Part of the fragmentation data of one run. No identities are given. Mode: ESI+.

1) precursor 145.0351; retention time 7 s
Ion m/z;Relative intensity (%)
56.9652;4
62.9294;3
84.9598;100
85.9630;2
97.0075;4
102.9702;20
120.9808;8
121.9661;16
122.0192;61

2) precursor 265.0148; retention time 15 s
Ion m/z;Relative intensity (%)
98.9753;7
122.0712;17
158.9965;7
162.9921;5
190.9886;10
200.9728;14
218.9837;100
219.9848;13
237.0281;10
241.9995;7

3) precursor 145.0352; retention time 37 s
Ion m/z;Relative intensity (%)
56.9652;4
72.0810;9
84.9598;100
85.9631;3
97.0076;6
102.9702;20
112.1121;3
120.9807;9
121.9661;9
122.0192;82

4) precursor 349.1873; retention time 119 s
Ion m/z;Relative intensity (%)
104.0977;4
288.1703;20
303.1808;92
304.1860;6
349.1869;100

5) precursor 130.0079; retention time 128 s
Ion m/z;Relative intensity (%)
77.9989;10
84.0808;3
86.0064;5
87.0041;100
88.9525;7
96.0093;11
97.0076;18
113.9637;31
120.0236;4
125.9611;3

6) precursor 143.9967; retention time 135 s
Ion m/z;Relative intensity (%)
56.9652;8
70.0129;12
79.0180;71
84.9598;100
88.0232;33
102.9702;20
120.0236;9
120.9808;8
121.9662;6
122.0192;25

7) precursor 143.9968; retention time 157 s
Ion m/z;Relative intensity (%)
56.9652;10
70.0128;18
79.0180;100
84.9597;74
88.0231;50
102.9702;16
120.0235;7
120.9807;6
121.9661;8
122.0191;24

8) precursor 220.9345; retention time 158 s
Ion m/z;Relative intensity (%)
86.0968;4
90.9767;100
110.0712;7
139.9630;4
174.9852;24
191.9737;4
196.9376;6
197.0127;4
198.0011;9
205.1002;5

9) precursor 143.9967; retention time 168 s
Ion m/z;Relative intensity (%)
56.9652;9
70.0129;15
79.0180;100
84.9598;55
88.0232;47
102.9702;11
120.0236;6
120.9809;4
121.9661;6
122.0192;21

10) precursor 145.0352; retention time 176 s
Ion m/z;Relative intensity (%)
62.9294;4
81.0144;9
84.9597;56
90.0196;5
97.0076;7
102.9702;11
118.0649;4
120.9807;4
121.9661;27
122.0192;100

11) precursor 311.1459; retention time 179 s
Ion m/z;Relative intensity (%)
93.9051;3
108.0441;6
120.0809;7
156.0115;13
156.0771;5
164.0733;5
170.8664;4
182.9782;4
288.9291;5
311.1458;100

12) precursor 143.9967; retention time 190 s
Ion m/z;Relative intensity (%)
56.9652;9
70.0128;16
79.0180;100
84.9598;47
88.0231;46
102.9702;10
120.0235;5
120.9807;3
121.9661;8
122.0192;21

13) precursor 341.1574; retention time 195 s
Ion m/z;Relative intensity (%)
75.1032;2
86.0963;3
182.0564;3
239.1884;3
259.1180;12
305.0697;17
307.6965;3
341.1566;100

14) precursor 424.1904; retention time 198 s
Ion m/z;Relative intensity (%)
86.0965;4
90.9768;6
116.0707;5
124.0758;12
180.1018;100
181.1055;3
254.0687;3
303.1696;32
325.2017;3
361.1432;5

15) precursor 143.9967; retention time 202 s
Ion m/z;Relative intensity (%)
56.9652;9
70.0128;18
79.0180;100
84.9597;34
88.0231;47
102.9702;7
120.0235;3
120.9807;3
121.9661;8
122.0191;17

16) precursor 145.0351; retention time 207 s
Ion m/z;Relative intensity (%)
62.9294;5
81.0144;8
84.9598;45
90.0196;6
97.0075;6
102.9702;10
103.9555;3
120.9807;4
121.9661;37
122.0192;100

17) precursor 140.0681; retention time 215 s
Ion m/z;Relative intensity (%)
56.9652;48
74.0966;58
75.1000;1
80.9451;1
97.9912;3
100.0245;1
114.0889;5
116.0021;2
116.9656;8
140.0682;100

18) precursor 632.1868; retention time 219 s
Ion m/z;Relative intensity (%)
70.0654;4
86.0964;5
134.0444;8
148.0042;2
411.2514;3
518.2507;3
534.2194;100
535.2214;19
536.2568;3
552.2332;12

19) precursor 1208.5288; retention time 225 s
Ion m/z;Relative intensity (%)
126.0219;30
208.0639;14
209.1326;13
227.1434;13
319.2414;23
337.2522;50
462.2673;100
463.2695;12
480.2775;29
498.2890;19

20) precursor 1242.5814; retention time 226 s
Ion m/z;Relative intensity (%)
126.0222;17
208.0635;5
209.1321;8
319.2418;19
337.2523;48
338.2549;5
462.2669;100
463.2711;7
480.2776;21
498.2892;6

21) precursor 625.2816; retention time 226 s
Ion m/z;Relative intensity (%)
126.0221;43
208.0637;12
209.1324;21
227.1431;15
319.2415;27
337.2518;45
462.2676;100
463.2704;17
480.2772;33
498.2898;13

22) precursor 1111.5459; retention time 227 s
Ion m/z;Relative intensity (%)
126.0220;41
208.0646;13
209.1330;16
227.1427;17
319.2416;24
337.2524;54
462.2672;100
463.2704;13
480.2776;36
498.2890;13

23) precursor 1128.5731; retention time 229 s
Ion m/z;Relative intensity (%)
126.0219;31
208.0634;17
209.1322;7
319.2419;15
337.2529;42
462.2669;100
463.2718;9
480.2779;35
498.2909;25
516.3007;7

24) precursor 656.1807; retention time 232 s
Ion m/z;Relative intensity (%)
126.0220;40
208.0645;27
227.1445;13
319.2407;21
337.2528;58
462.2675;100
463.2713;29
480.2733;22
524.2412;13
536.2332;14

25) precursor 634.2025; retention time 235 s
Ion m/z;Relative intensity (%)
148.0039;16
395.2554;6
500.2140;3
502.2592;6
518.2261;8
520.2706;15
536.2355;100
537.2394;19

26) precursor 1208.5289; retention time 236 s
Ion m/z;Relative intensity (%)
126.0219;27
208.0646;5
209.1328;14
227.1431;12
319.2414;20
337.2520;45
462.2674;100
463.2667;6
480.2774;22
498.2885;19

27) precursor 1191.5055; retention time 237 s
Ion m/z;Relative intensity (%)
126.0218;42
159.1170;8
208.0648;10
209.1315;10
227.1432;17
319.2407;36
337.2520;44
462.2666;100
480.2780;38
498.2870;21

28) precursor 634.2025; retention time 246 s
Ion m/z;Relative intensity (%)
148.0038;20
395.2570;6
484.2447;10
502.2659;6
518.2235;8
520.2639;8
520.3983;5
536.2344;100
537.2382;20
554.2449;7

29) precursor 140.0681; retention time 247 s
Ion m/z;Relative intensity (%)
56.9652;82
74.0966;61
75.1001;2
97.0285;2
97.9913;4
114.0890;6
116.0019;3
116.9652;7
116.9723;2
140.0681;100

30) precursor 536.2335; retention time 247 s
Ion m/z;Relative intensity (%)
86.0007;6
126.0221;10
137.0957;7
148.0040;36
195.9097;6
265.2422;7
341.8388;9
464.2691;9
536.2325;100

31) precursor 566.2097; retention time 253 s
Ion m/z;Relative intensity (%)
184.7817;3
409.2046;13
427.2149;62
428.2167;6
445.2257;100
446.2290;16
525.1834;54
526.1890;7
543.1932;44
544.1940;3

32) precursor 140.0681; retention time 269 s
Ion m/z;Relative intensity (%)
56.9652;74
74.0966;58
75.1001;2
97.9913;4
98.9841;2
114.0889;5
116.0020;2
116.9646;3
116.9733;3
140.0682;100

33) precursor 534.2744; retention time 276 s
Ion m/z;Relative intensity (%)
140.0683;9
411.2215;7
429.2287;13
447.2426;48
462.2662;7
463.2762;6
465.2528;100
466.2554;17
493.2459;7
511.2586;9

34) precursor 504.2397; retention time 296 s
Ion m/z;Relative intensity (%)
148.0037;11
407.1661;25
409.1822;77
410.1831;6
425.1777;15
427.1925;100
428.1976;11
445.2034;62
446.2070;6
463.2144;33

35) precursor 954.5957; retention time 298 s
Ion m/z;Relative intensity (%)
377.2852;4
395.2939;36
413.3052;100
414.3100;13
448.3435;5
466.3528;88
467.3563;7
538.9723;3
721.4236;4
722.1802;4

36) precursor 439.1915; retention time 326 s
Ion m/z;Relative intensity (%)
71.9883;3
87.0436;3
195.1979;3
219.0913;3
439.1920;100

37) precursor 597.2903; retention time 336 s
Ion m/z;Relative intensity (%)
126.0219;47
175.1479;6
201.1632;13
208.0636;18
337.2524;14
339.2682;13
462.2661;25
463.2690;12
464.2831;100
465.2853;12

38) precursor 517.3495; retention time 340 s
Ion m/z;Relative intensity (%)
86.0963;1
126.0222;2
184.0731;10
225.0529;1
354.0802;1
431.2455;4
449.2588;7
464.2837;1
467.2672;4
517.3492;100

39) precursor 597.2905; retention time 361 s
Ion m/z;Relative intensity (%)
126.0221;44
175.1484;7
201.1639;7
208.0641;14
337.2520;15
339.2668;13
462.2658;16
463.2686;7
464.2827;100
465.2862;17

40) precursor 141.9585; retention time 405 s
Ion m/z;Relative intensity (%)
56.9652;9
70.0128;16
79.0180;100
88.0232;50
97.0285;2
113.9636;4

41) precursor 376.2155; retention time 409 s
Ion m/z;Relative intensity (%)
53.9490;3
65.9343;3
90.9765;6
165.2093;4
335.1884;33
341.2072;23
353.2000;100
354.2047;5
371.2105;39
372.2120;4

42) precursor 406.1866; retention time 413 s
Ion m/z;Relative intensity (%)
80.9480;13
112.9999;38
165.0913;9
169.0258;94
217.1588;76
235.1687;100
236.1723;7
341.2533;11
345.2392;14
379.2103;11

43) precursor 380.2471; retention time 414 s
Ion m/z;Relative intensity (%)
80.9480;10
89.0597;4
90.0636;2
195.1219;3
321.2092;45
322.2147;3
339.2210;100
340.2245;11
357.2313;50
375.2430;4

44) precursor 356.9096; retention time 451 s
Ion m/z;Relative intensity (%)
80.9477;5
90.9766;100
113.8431;3
173.1098;4
220.9346;52
288.9207;22

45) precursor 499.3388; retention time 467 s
Ion m/z;Relative intensity (%)
80.9480;2
89.0597;2
90.9765;34
158.9643;21
226.9512;20
354.6520;2
499.3387;100

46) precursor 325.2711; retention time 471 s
Ion m/z;Relative intensity (%)
71.9480;4
78.9903;4
80.9479;36
81.0701;4
90.9768;5
197.0949;4
235.8865;5
247.1329;4
325.2704;100

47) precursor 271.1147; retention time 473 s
Ion m/z;Relative intensity (%)
55.9726;7
57.0704;8
58.0433;6
98.1092;7
135.0025;28
271.1147;100

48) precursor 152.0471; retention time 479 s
Ion m/z;Relative intensity (%)
87.0040;16
88.0042;100
89.0020;25
97.0095;58
98.0071;11
100.0142;19
111.0202;18
115.9639;21
133.9745;12
152.0471;12

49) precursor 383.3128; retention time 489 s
Ion m/z;Relative intensity (%)
80.9480;16
87.0440;12
108.1473;7
183.9840;7
184.8889;17
201.1618;7
336.8945;9
383.3173;100

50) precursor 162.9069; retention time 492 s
Ion m/z;Relative intensity (%)
105.0332;100
113.9638;17
116.0702;20

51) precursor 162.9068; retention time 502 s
Ion m/z;Relative intensity (%)
89.0592;25
90.9765;34
105.0334;100
116.0707;33

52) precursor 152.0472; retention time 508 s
Ion m/z;Relative intensity (%)
87.0040;11
88.0042;100
89.0020;22
97.0095;54
98.0071;12
100.0141;18
111.0202;24
115.9639;18
133.9745;11
138.9799;11

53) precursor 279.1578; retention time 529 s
Ion m/z;Relative intensity (%)
57.0703;5
80.9478;17
90.9766;38
111.0803;4
140.0679;9
149.0232;100
150.0268;4
177.0897;4
279.1557;17

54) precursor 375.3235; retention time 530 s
Ion m/z;Relative intensity (%)
52.9051;5
80.9480;11
90.9765;48
158.9634;8
184.8894;6
230.7825;6
375.3240;100

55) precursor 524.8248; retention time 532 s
Ion m/z;Relative intensity (%)
58.9560;4
184.8888;100
252.8756;55
302.6772;5
320.8640;34
404.2276;7
436.0305;7

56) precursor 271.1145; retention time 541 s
Ion m/z;Relative intensity (%)
57.0703;4
135.0030;7
184.8888;71
185.8894;6
186.8862;4
230.1404;5
271.1145;100

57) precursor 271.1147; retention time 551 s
Ion m/z;Relative intensity (%)
60.0712;3
135.0029;21
162.9982;6
167.1650;4
184.8888;73
185.8898;7
224.7884;5
230.1402;7
271.1147;100

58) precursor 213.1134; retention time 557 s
Ion m/z;Relative intensity (%)
75.1072;2
83.0857;3
88.0756;3
95.0857;2
130.0869;3
145.0427;4
149.9406;3
171.1485;2
197.1094;3
213.1134;100

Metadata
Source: Mus musculus
Acquired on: Q Exactive
Preparation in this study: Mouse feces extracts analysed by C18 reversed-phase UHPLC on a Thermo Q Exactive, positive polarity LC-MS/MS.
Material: feces
Medium: high-fat diet
Project: SEED - Fpr1
